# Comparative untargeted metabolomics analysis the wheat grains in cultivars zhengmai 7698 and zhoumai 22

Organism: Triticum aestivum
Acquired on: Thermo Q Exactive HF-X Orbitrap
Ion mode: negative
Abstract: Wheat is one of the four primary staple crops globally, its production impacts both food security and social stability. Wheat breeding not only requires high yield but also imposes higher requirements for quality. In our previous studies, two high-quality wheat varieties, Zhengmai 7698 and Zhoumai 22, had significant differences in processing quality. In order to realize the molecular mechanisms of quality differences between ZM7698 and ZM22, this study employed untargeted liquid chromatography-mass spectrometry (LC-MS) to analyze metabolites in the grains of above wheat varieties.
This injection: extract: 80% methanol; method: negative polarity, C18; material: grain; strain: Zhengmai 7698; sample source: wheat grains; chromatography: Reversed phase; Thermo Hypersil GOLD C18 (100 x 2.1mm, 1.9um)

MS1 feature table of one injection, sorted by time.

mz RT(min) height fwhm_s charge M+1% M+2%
153.019 5.08 5.1e6 10 1 8 -
523.293 5.08 4.8e6 4 1 34 -
472.145 5.08 2.3e6 4 1 26 -
354.078 5.08 2.3e6 8 - - -
577.178 5.08 2.2e6 10 1 30 -
249.125 5.08 1.7e6 5 - - -
403.125 5.08 1.6e6 7 - - -
240.085 5.08 1.5e6 7 - - -
299.081 5.08 1.5e6 9 - - -
139.003 5.08 1.2e6 7 - - -
221.004 5.08 1.1e6 9 - - -
366.106 5.09 5.9e6 5 1 15 -
252.013 5.09 3.1e6 5 2 19 -
347.096 5.09 2.8e6 8 - - -
715.232 5.09 1.7e6 5 1 40 -
681.227 5.09 1.4e6 5 - - -
236.056 5.09 1.2e6 5 - - -
359.066 5.09 1.2e6 5 - - -
109.028 5.09 1.1e6 10 - - -
184.061 5.10 3.8e6 7 - - -
549.167 5.10 2.8e6 28 - - -
449.129 5.10 1.9e6 7 - - -
343.104 5.10 1.5e6 5 - - -
353.099 5.11 4.3e6 5 1 15 -
651.216 5.11 3.2e6 7 1 30 -
535.168 5.11 1.3e6 8 - - -
206.046 5.12 3.4e6 5 - - -
197.045 5.12 2.9e6 8 - - -
355.104 5.12 2.4e6 12 - - -
637.200 5.12 2.0e6 14 1 33 -
493.064 5.12 1.9e6 5 - - -
146.024 5.12 1.6e6 7 - - -
779.188 5.12 1.1e6 5 - - -
211.061 5.13 6.2e6 7 1 13 -
381.215 5.13 6.2e6 5 1 19 -
233.103 5.13 2.9e6 13 - - -
189.076 5.13 2.2e6 16 - - -
379.161 5.13 1.4e6 16 - - -
291.147 5.14 4.2e6 5 1 15 -
621.204 5.14 3.7e6 10 1 34 -
716.324 5.14 1.5e6 5 - - -
316.948 5.14 1.4e6 21 - - -
258.099 5.14 1.1e6 8 - - -
379.125 5.15 5.3e6 9 1 19 -
311.081 5.15 5.1e6 7 1 13 -
387.115 5.15 4.9e6 23 1 16 -
507.172 5.15 3.8e6 5 1 24 -
248.961 5.15 3.0e6 22 - - -
323.099 5.15 2.0e6 5 - - -
187.061 5.15 1.7e6 11 - - -
232.083 5.15 1.6e6 7 - - -
373.102 5.15 1.3e6 6 - - -
621.166 5.15 1.2e6 5 - - -
194.045 5.15 1.2e6 10 - - -
487.147 5.15 1.1e6 13 - - -
116.927 5.16 4.9e6 231 - - -
488.141 5.16 4.7e6 5 1 22 -
134.024 5.16 2.8e6 5 - - -
289.120 5.16 2.2e6 8 - - -
307.130 5.16 2.2e6 7 - - -
381.177 5.16 1.7e6 13 - - -
221.947 5.16 1.5e6 25 - - -
321.156 5.16 1.3e6 11 - - -
543.151 5.16 1.3e6 5 - - -
526.118 5.16 1.2e6 4 - - -
369.132 5.16 1.2e6 8 - - -
352.123 5.16 1.1e6 9 - - -
572.124 5.17 5.2e6 5 1 24 -
801.247 5.17 3.1e6 7 1 40 -
149.024 5.17 1.3e6 31 - - -
640.112 5.17 1.1e6 5 - - -
517.157 5.18 7.0e6 7 - - -
474.119 5.18 3.3e6 5 - - -
475.146 5.18 2.6e6 9 1 24 -
507.074 5.18 1.9e6 8 - - -
225.039 5.18 1.7e6 12 - - -
134.046 5.18 1.7e6 6 - - -
371.135 5.18 1.4e6 8 - - -
352.104 5.18 1.3e6 8 - - -
159.066 5.18 1.1e6 12 - - -
259.130 5.18 1.1e6 7 - - -
413.205 5.18 1.0e6 4 - - -
210.040 5.19 5.0e6 6 - - -
360.094 5.19 4.9e6 6 1 17 -
472.103 5.19 3.0e6 5 - - -
293.124 5.19 2.5e6 8 - - -
227.140 5.19 2.5e6 9 - - -
423.092 5.19 2.2e6 9 - - -
247.119 5.19 1.7e6 7 - - -
185.045 5.19 1.6e6 7 - - -
187.108 5.19 1.4e6 8 - - -
183.030 5.19 1.3e6 12 - - -
382.075 5.19 1.1e6 5 - - -
457.172 5.20 1.4e6 7 - - -
409.076 5.21 3.2e6 9 - - -
377.086 5.21 1.8e6 18 - - -
342.112 5.21 1.6e6 22 - - -
267.073 5.21 1.1e6 10 - - -
730.209 5.21 1.1e6 4 - - -
351.120 5.22 6.7e6 11 - - -
503.162 5.22 4.4e6 20 - - -
409.136 5.22 3.9e6 5 1 15 -
725.194 5.22 2.4e6 9 1 32 -
518.155 5.22 2.3e6 7 - - -
275.152 5.22 2.1e6 5 - - -
557.209 5.22 2.0e6 7 - - -
392.150 5.22 1.3e6 5 - - -
473.106 5.22 1.2e6 5 - - -
249.062 5.22 1.2e6 8 - - -
139.002 5.22 1.1e6 9 - - -
226.036 5.22 1.0e6 4 - - -
217.108 5.23 6.1e6 7 - - -
305.161 5.23 4.2e6 9 1 16 -
335.173 5.23 3.8e6 5 - - -
665.158 5.23 3.3e6 4 - - -
485.092 5.23 3.1e6 5 - - -
249.088 5.23 2.5e6 4 - - -
196.025 5.23 2.1e6 4 - - -
287.035 5.23 2.0e6 7 - - -
381.081 5.23 1.9e6 7 - - -
565.129 5.23 1.9e6 4 - - -
545.199 5.23 1.8e6 4 - - -
626.174 5.23 1.4e6 5 - - -
227.104 5.23 1.4e6 6 - - -
431.120 5.23 1.4e6 8 - - -
401.028 5.23 1.3e6 7 - - -
373.114 5.23 1.3e6 15 - - -
597.221 5.23 1.3e6 7 - - -
327.108 5.23 1.3e6 7 - - -
525.123 5.23 1.2e6 5 - - -
565.193 5.23 1.2e6 3 - - -
549.256 5.23 1.2e6 6 - - -
711.262 5.23 1.2e6 5 - - -
357.120 5.23 1.1e6 6 - - -
643.176 5.23 1.1e6 3 - - -
453.162 5.23 1.1e6 9 - - -
152.034 5.23 1.1e6 5 - - -
337.151 5.23 1.1e6 6 - - -
459.188 5.23 1.1e6 5 - - -
227.092 5.23 1.0e6 9 - - -
171.011 5.24 6.9e6 5 - - -
534.147 5.24 6.5e6 4 1 21 -
261.041 5.24 6.3e6 5 1 12 30
655.228 5.24 6.0e6 4 1 38 -
407.173 5.24 5.8e6 4 1 21 -
333.041 5.24 4.9e6 7 1 15 -
503.141 5.24 4.2e6 4 - - -
367.104 5.24 4.0e6 5 - - -
451.137 5.24 3.6e6 4 1 29 -
469.097 5.24 3.6e6 5 - - -
199.061 5.24 3.1e6 4 - - -
130.065 5.24 2.9e6 5 - - -
491.125 5.24 2.4e6 4 - - -
547.167 5.24 2.3e6 6 1 29 -
297.098 5.24 1.9e6 6 - - -
204.080 5.24 1.8e6 4 - - -
159.092 5.24 1.7e6 5 - - -
261.135 5.24 1.7e6 11 - - -
723.212 5.24 1.5e6 3 - - -
255.087 5.24 1.4e6 5 - - -
881.300 5.24 1.4e6 3 - - -
487.114 5.24 1.4e6 4 - - -
349.188 5.24 1.3e6 4 - - -
186.056 5.24 1.3e6 3 - - -
317.063 5.24 1.0e6 6 - - -
579.136 5.25 8.2e6 5 1 32 -
447.187 5.25 4.9e6 5 1 22 -
445.136 5.25 4.7e6 5 1 18 -
293.052 5.25 3.5e6 7 - - -
695.268 5.25 2.0e6 4 - - -
551.178 5.25 1.9e6 10 - - -
158.987 5.25 1.7e6 41 - - -
249.019 5.25 1.7e6 5 - - -
120.990 5.25 1.6e6 48 - - -
513.182 5.25 1.5e6 5 - - -
222.983 5.25 1.5e6 5 - - -
265.036 5.25 1.5e6 4 - - -
465.144 5.25 1.3e6 14 - - -
335.126 5.25 1.2e6 4 - - -
235.004 5.25 1.2e6 10 - - -
450.126 5.25 1.2e6 3 - - -
157.076 5.25 1.1e6 5 - - -
549.207 5.25 4.7e6 4 1 29 -
423.151 5.25 4.6e6 4 1 22 -
175.061 5.25 4.5e6 5 - - -
243.051 5.25 2.3e6 4 - - -
199.002 5.25 1.3e6 40 - - -
527.154 5.25 1.3e6 4 - - -
163.001 5.25 1.2e6 11 - - -
451.219 5.25 1.1e6 12 - - -
305.070 5.27 6.2e6 5 1 17 -
489.162 5.27 5.1e6 6 1 23 -
181.050 5.27 4.1e6 8 - - -
144.066 5.27 2.9e6 5 - - -
293.101 5.27 2.8e6 6 - - -
449.146 5.27 2.6e6 7 1 24 -
219.124 5.27 2.4e6 8 - - -
555.173 5.27 2.4e6 6 1 25 -
519.174 5.27 2.3e6 5 - - -
249.041 5.27 2.1e6 4 - - -
407.045 5.27 2.1e6 7 - - -
559.167 5.27 2.1e6 6 - - -
525.162 5.27 1.9e6 6 - - -
679.210 5.27 1.8e6 8 - - -
301.129 5.27 1.8e6 8 - - -
451.256 5.27 1.8e6 4 - - -
315.145 5.27 1.6e6 4 - - -
251.093 5.27 1.5e6 5 - - -
345.118 5.27 1.5e6 5 - - -
224.054 5.27 1.3e6 5 - - -
381.095 5.27 1.2e6 4 - - -
190.050 5.27 1.2e6 7 - - -
162.031 5.27 1.2e6 7 - - -
499.145 5.27 1.2e6 6 - - -
585.183 5.27 1.2e6 5 - - -
473.131 5.27 1.2e6 5 - - -
327.052 5.27 1.1e6 5 - - -
167.031 5.27 1.1e6 4 - - -
421.172 5.27 1.0e6 9 - - -
452.220 5.27 2.5e6 5 - - -
514.184 5.27 1.2e6 7 - - -
265.072 5.30 3.7e6 10 - - -
303.146 5.30 3.6e6 9 - - -
182.045 5.30 2.6e6 4 - - -
123.031 5.30 2.1e6 4 - - -
400.125 5.30 1.7e6 6 - - -
333.157 5.30 1.6e6 5 - - -
272.016 5.30 1.5e6 4 - - -
789.213 5.30 1.5e6 5 - - -
591.266 5.30 1.3e6 6 - - -
755.181 5.30 1.3e6 5 - - -
171.066 5.30 1.3e6 9 - - -
405.102 5.30 1.2e6 4 - - -
325.095 5.31 2.8e6 9 - - -
250.033 5.31 2.4e6 4 - - -
319.176 5.31 2.1e6 5 - - -
289.166 5.31 2.0e6 13 - - -
495.118 5.31 2.0e6 5 - - -
152.011 5.31 2.0e6 5 - - -
523.165 5.31 1.5e6 7 - - -
166.995 5.31 1.5e6 15 - - -
225.113 5.31 1.3e6 5 - - -
901.242 5.31 1.3e6 5 - - -
204.027 5.31 1.2e6 5 - - -
369.121 5.31 1.1e6 5 - - -
165.055 5.32 4.8e6 5 - - -
167.035 5.32 4.3e6 5 - - -
117.055 5.32 4.2e6 5 - - -
699.117 5.32 4.2e6 5 1 32 -
485.204 5.32 3.8e6 5 1 23 -
277.123 5.32 3.6e6 5 - - -
135.044 5.32 3.3e6 7 - - -
337.091 5.32 3.1e6 5 - - -
207.102 5.32 2.9e6 5 - - -
585.123 5.32 2.8e6 4 1 32 -
387.166 5.32 2.7e6 7 - - -
162.982 5.32 2.2e6 16 - - -
201.076 5.32 1.7e6 15 - - -
118.991 5.32 1.7e6 19 - - -
177.091 5.32 1.3e6 5 - - -
232.119 5.32 1.2e6 5 - - -
275.104 5.32 1.0e6 6 - - -
244.029 5.33 4.4e6 5 - - -
713.174 5.33 4.3e6 5 1 41 -
623.163 5.33 2.7e6 5 1 31 -
232.083 5.33 2.6e6 5 - - -
307.086 5.33 1.9e6 5 - - -
239.056 5.33 1.4e6 14 - - -
621.100 5.33 1.3e6 6 - - -
151.076 5.33 1.3e6 6 - - -
254.065 5.33 1.0e6 3 - - -
229.108 5.33 1.0e6 14 - - -
161.081 5.34 6.4e6 5 - - -
633.204 5.34 3.6e6 5 1 32 -
364.161 5.34 3.2e6 5 - - -
389.182 5.34 3.0e6 8 - - -
413.109 5.34 2.1e6 6 - - -
216.993 5.34 1.9e6 15 - - -
639.194 5.34 1.8e6 6 - - -
285.135 5.34 1.4e6 22 - - -
887.284 5.34 1.3e6 5 - - -
605.173 5.34 1.3e6 5 - - -
240.974 5.34 1.3e6 12 - - -
261.088 5.34 1.2e6 7 - - -
271.119 5.34 1.1e6 14 - - -
857.274 5.35 2.9e6 5 1 42 -
611.199 5.35 2.8e6 5 1 29 -
367.104 5.35 2.8e6 6 - - -
837.187 5.35 2.2e6 4 1 43 -
272.024 5.35 1.8e6 5 - - -
196.984 5.35 1.7e6 17 - - -
450.102 5.35 1.6e6 4 - - -
153.091 5.35 1.5e6 6 - - -
231.124 5.35 1.4e6 11 - - -
553.155 5.35 1.3e6 6 - - -
507.152 5.35 1.3e6 12 - - -
346.114 5.35 1.2e6 3 - - -
283.050 5.35 1.2e6 5 - - -
119.049 5.35 1.2e6 8 - - -
523.146 5.35 1.0e6 4 - - -
381.141 5.36 6.3e6 5 1 16 -
545.131 5.36 5.0e6 6 1 30 -
195.066 5.36 4.9e6 7 - - -
225.077 5.36 3.5e6 7 - - -
211.097 5.36 2.5e6 5 - - -
387.130 5.36 2.4e6 5 - - -
191.107 5.36 2.4e6 7 - - -
519.209 5.36 2.2e6 5 - - -
300.109 5.36 2.0e6 5 - - -
259.130 5.36 1.7e6 6 - - -
502.157 5.36 1.2e6 4 - - -
150.031 5.36 1.1e6 10 - - -
177.019 5.37 5.6e6 5 - - -
168.042 5.37 4.6e6 5 - - -
485.179 5.37 3.3e6 4 - - -
183.066 5.37 3.2e6 6 - - -
342.121 5.37 3.1e6 4 - - -
179.035 5.37 3.0e6 5 - - -
455.118 5.37 2.5e6 5 - - -
343.085 5.37 2.3e6 4 - - -
148.076 5.37 2.2e6 5 - - -
321.096 5.37 2.0e6 5 - - -
267.088 5.37 1.9e6 11 - - -
581.188 5.37 1.8e6 7 - - -
499.108 5.37 1.7e6 4 - - -
807.177 5.37 1.7e6 5 1 46 -
577.215 5.37 1.6e6 6 - - -
251.054 5.37 1.4e6 7 - - -
457.136 5.37 1.3e6 5 - - -
539.176 5.37 1.3e6 8 - - -
407.157 5.37 1.3e6 5 - - -
365.146 5.37 1.0e6 2 - - -
609.183 5.37 1.0e6 9 - - -
271.082 5.37 1.0e6 3 - - -
281.067 5.38 3.1e6 5 - - -
329.139 5.38 1.5e6 9 - - -
575.199 5.38 1.2e6 4 - - -
139.039 5.38 1.2e6 10 - - -
347.115 5.38 1.2e6 3 - - -
425.089 5.38 1.2e6 5 - - -
109.028 5.38 1.0e6 6 - - -
332.125 5.39 6.7e6 5 1 15 -
581.225 5.39 5.0e6 5 1 34 -
484.183 5.39 2.3e6 4 - - -
354.107 5.39 2.0e6 4 - - -
145.007 5.39 1.8e6 17 - - -
257.103 5.39 1.2e6 14 - - -
753.227 5.39 1.1e6 10 - - -
459.151 5.40 3.9e6 5 1 22 -
417.178 5.40 3.4e6 5 1 26 -
633.180 5.40 2.3e6 5 - - -
547.240 5.40 2.0e6 5 - - -
485.090 5.40 1.2e6 3 - - -
322.093 5.40 1.1e6 4 - - -
593.247 5.40 1.0e6 8 - - -
603.171 5.41 3.4e6 6 1 31 -
287.150 5.41 3.3e6 14 - - -
345.117 5.41 3.0e6 5 - - -
539.141 5.41 3.0e6 4 - - -
459.111 5.41 2.6e6 5 - - -
359.114 5.41 2.2e6 6 - - -
259.119 5.41 1.9e6 13 - - -
419.135 5.41 1.7e6 10 - - -
521.167 5.41 1.5e6 5 - - -
530.188 5.41 1.2e6 4 - - -
357.155 5.41 1.2e6 10 - - -
471.151 5.41 1.2e6 7 - - -
577.250 5.41 1.1e6 3 - - -
235.061 5.41 1.0e6 9 - - -
381.094 5.41 1.0e6 3 - - -
211.024 5.42 7.6e6 5 - - -
607.168 5.42 3.2e6 11 1 35 -
295.083 5.42 2.0e6 8 - - -
185.081 5.42 1.7e6 10 - - -
531.245 5.42 1.2e6 11 - - -
639.250 5.42 1.2e6 2 - - -
579.172 5.42 1.1e6 9 - - -
499.182 5.42 1.0e6 4 - - -
389.125 5.43 6.6e6 5 1 20 -
691.189 5.43 3.8e6 5 1 38 -
595.204 5.43 2.6e6 8 - - -
615.209 5.43 2.1e6 6 1 41 -
409.172 5.43 2.0e6 6 - - -
297.134 5.43 1.9e6 6 - - -
799.232 5.43 1.5e6 4 - - -
134.036 5.43 1.3e6 17 - - -
245.139 5.43 1.0e6 15 - - -
429.099 5.44 3.4e6 6 - - -
385.187 5.44 2.8e6 7 - - -
131.070 5.44 2.7e6 5 - - -
200.997 5.44 2.3e6 57 - - -
272.981 5.44 2.2e6 11 - - -
206.082 5.44 1.9e6 5 - - -
363.167 5.44 1.7e6 11 - - -
221.045 5.44 1.3e6 4 - - -
709.176 5.44 1.2e6 6 - - -
351.083 5.44 1.2e6 4 - - -
509.131 5.44 1.1e6 4 - - -
561.219 5.44 1.1e6 9 - - -
212.998 5.45 6.9e6 13 - - -
